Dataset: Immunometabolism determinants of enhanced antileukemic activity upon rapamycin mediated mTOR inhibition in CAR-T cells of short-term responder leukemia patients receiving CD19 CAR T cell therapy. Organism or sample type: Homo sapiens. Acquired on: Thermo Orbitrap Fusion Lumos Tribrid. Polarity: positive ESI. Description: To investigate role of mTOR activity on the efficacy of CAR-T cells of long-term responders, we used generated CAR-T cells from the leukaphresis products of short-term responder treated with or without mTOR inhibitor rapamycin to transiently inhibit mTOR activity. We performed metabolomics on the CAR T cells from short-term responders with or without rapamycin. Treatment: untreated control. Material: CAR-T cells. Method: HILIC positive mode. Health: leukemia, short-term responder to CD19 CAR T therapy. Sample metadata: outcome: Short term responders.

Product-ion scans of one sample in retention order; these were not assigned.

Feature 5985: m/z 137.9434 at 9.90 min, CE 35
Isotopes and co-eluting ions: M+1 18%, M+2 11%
50.1458 24
50.7242 28
50.7254 100
62.7972 26
67.1903 24
73.2577 29
85.9756 28
86.1736 27
86.8300 24
98.3239 27
101.9957 27

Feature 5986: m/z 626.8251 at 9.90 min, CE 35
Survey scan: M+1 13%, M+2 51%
136.9400 100
234.9171 72
332.8939 43

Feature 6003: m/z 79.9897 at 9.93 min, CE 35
46.2812 79
46.7259 88
50.7252 100
55.8037 70
56.2894 73
56.4797 65
59.6632 82
62.0884 57

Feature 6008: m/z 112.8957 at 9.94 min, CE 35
43.0177 18
44.0494 29
47.9570 21
60.9884 16
70.0751 18
101.9824 17
112.8954 100

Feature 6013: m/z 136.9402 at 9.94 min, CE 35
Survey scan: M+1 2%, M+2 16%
42.6734 97
50.3462 83
61.3777 79
63.4867 82
68.9308 88
70.5309 86
71.3166 91
72.3514 100
83.1330 96
91.0875 81
111.2834 94
124.0340 95
124.5548 92
132.5009 86

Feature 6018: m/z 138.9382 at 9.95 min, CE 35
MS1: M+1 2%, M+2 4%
40.9612 100

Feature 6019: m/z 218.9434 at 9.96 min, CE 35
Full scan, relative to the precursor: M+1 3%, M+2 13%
42.7040 5
46.7039 4
48.3240 5
50.7255 8
56.5002 4
59.8001 4
60.3545 4
70.3046 4
136.9398 100
148.6821 4
162.9745 5
188.4388 5

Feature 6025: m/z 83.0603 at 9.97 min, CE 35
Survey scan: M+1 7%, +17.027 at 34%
42.0337 100

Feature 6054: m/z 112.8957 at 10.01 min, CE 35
42.0337 77
43.0177 53
43.0290 77
44.0493 61
51.0035 32
51.0049 39
76.8971 36
84.9787 41
97.9696 37
99.9704 46
100.0589 43
112.8956 100

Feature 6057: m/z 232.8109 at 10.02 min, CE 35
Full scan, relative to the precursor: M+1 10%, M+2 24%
47.2547 61
65.5211 68
67.2626 66
75.4441 67
79.1595 63
102.7864 70
118.6508 72
136.3630 71
149.6005 100
149.6132 94
149.6231 88
149.6348 72
154.7490 75
169.1771 73

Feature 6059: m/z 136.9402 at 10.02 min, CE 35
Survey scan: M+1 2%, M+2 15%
81.0698 55
92.0575 63
94.0649 100
121.0996 36

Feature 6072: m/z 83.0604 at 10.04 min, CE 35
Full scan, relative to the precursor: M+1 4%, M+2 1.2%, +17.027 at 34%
42.0337 100
